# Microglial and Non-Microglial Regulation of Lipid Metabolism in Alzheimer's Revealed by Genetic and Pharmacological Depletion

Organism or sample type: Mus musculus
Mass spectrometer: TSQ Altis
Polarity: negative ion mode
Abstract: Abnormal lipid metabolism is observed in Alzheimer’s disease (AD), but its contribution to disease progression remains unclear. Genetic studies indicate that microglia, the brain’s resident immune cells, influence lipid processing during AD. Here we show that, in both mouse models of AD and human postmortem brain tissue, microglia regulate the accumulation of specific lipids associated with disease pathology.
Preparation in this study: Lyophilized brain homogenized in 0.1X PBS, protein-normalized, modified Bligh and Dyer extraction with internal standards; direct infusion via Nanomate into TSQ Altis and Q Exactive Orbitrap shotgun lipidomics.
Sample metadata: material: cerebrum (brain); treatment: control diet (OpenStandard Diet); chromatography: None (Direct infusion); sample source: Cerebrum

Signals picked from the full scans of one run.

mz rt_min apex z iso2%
643.1 0.64 6.7e4 - -
709.8 0.64 6.6e4 - -
640.2 0.64 5.6e4 - -
666.8 0.64 5.3e4 - -
735.5 0.64 5.1e4 - -
916.0 0.64 5.1e4 - -
871.0 0.64 4.9e4 - -
943.3 0.64 4.4e4 - -
734.6 0.64 4.4e4 - -
863.8 0.65 7.4e4 - -
638.5 0.65 6.9e4 - -
800.3 0.65 6.2e4 - -
844.1 0.65 5.9e4 - -
658.5 0.65 5.4e4 - -
699.7 0.65 5.0e4 - -
869.6 0.65 4.6e4 - -
920.9 0.65 4.6e4 - -
913.5 0.65 4.5e4 - -
898.7 0.65 4.5e4 - -
874.2 0.65 4.2e4 - -
805.3 0.65 3.9e4 - -
621.9 0.67 8.1e4 - -
601.7 0.67 8.0e4 - -
704.0 0.67 6.9e4 - -
627.1 0.67 6.5e4 - -
962.2 0.67 6.0e4 1 -
633.7 0.68 7.9e4 - -
806.0 0.68 7.6e4 - -
859.3 0.68 7.4e4 - -
614.3 0.68 7.2e4 - -
647.3 0.68 7.1e4 - -
856.4 0.68 6.9e4 - -
675.4 0.68 6.4e4 - -
759.0 0.68 6.3e4 - -
716.2 0.68 6.3e4 - -
799.1 0.68 6.1e4 - -
876.2 0.68 6.0e4 - -
739.7 0.68 5.9e4 - -
923.4 0.68 5.5e4 1 -
958.7 0.68 5.1e4 - -
830.8 0.68 4.7e4 - -
987.4 0.68 4.5e4 - -
972.6 0.68 3.8e4 - -
957.7 0.68 3.8e4 - -
820.6 0.69 9.9e4 - -
762.9 0.69 8.1e4 - -
814.5 0.69 7.9e4 - -
616.8 0.69 7.8e4 - -
891.6 0.69 7.7e4 - -
782.6 0.69 7.6e4 - -
758.6 0.69 6.7e4 - -
822.5 0.69 6.6e4 - -
636.3 0.69 5.4e4 - -
826.0 0.69 5.4e4 - -
879.2 0.69 5.3e4 - -
988.5 0.69 4.8e4 - -
922.5 0.69 4.7e4 - -
840.0 0.69 4.5e4 - -
906.7 0.71 7.4e4 - -
640.7 0.71 7.3e4 - -
706.5 0.71 7.0e4 - -
786.5 0.71 6.5e4 - -
631.9 0.71 6.4e4 - -
879.5 0.71 5.3e4 - -
936.9 0.71 4.7e4 - -
926.7 0.71 4.4e4 - -
993.5 0.71 4.3e4 - -
898.0 0.71 4.3e4 - -
914.2 0.71 4.0e4 - -
957.1 0.71 3.8e4 - -
917.1 0.71 3.7e4 - -
608.2 0.72 7.9e4 - -
927.3 0.72 6.4e4 1 -
757.0 0.72 6.1e4 - -
811.5 0.72 6.1e4 - -
634.6 0.72 5.4e4 - -
959.5 0.72 5.4e4 - -
694.5 0.72 5.2e4 - -
917.8 0.72 4.5e4 - -
829.2 0.72 4.1e4 - -
839.0 0.72 4.1e4 - -
994.0 0.72 4.0e4 - -
664.5 0.73 7.4e4 - -
689.1 0.73 6.1e4 - -
852.6 0.73 5.8e4 - -
977.1 0.73 5.3e4 - -
871.8 0.73 5.2e4 - -
932.6 0.73 4.6e4 - -
719.5 0.73 4.6e4 - -
945.6 0.73 4.3e4 - -
902.1 0.73 4.1e4 - -
617.6 0.73 3.3e4 - -
736.4 0.75 7.8e4 - -
673.9 0.75 7.7e4 - -
699.3 0.75 7.6e4 - -
784.1 0.75 7.3e4 - -
605.5 0.75 5.9e4 - -
663.7 0.75 5.5e4 - -
883.0 0.75 5.4e4 - -
637.3 0.75 5.2e4 - -
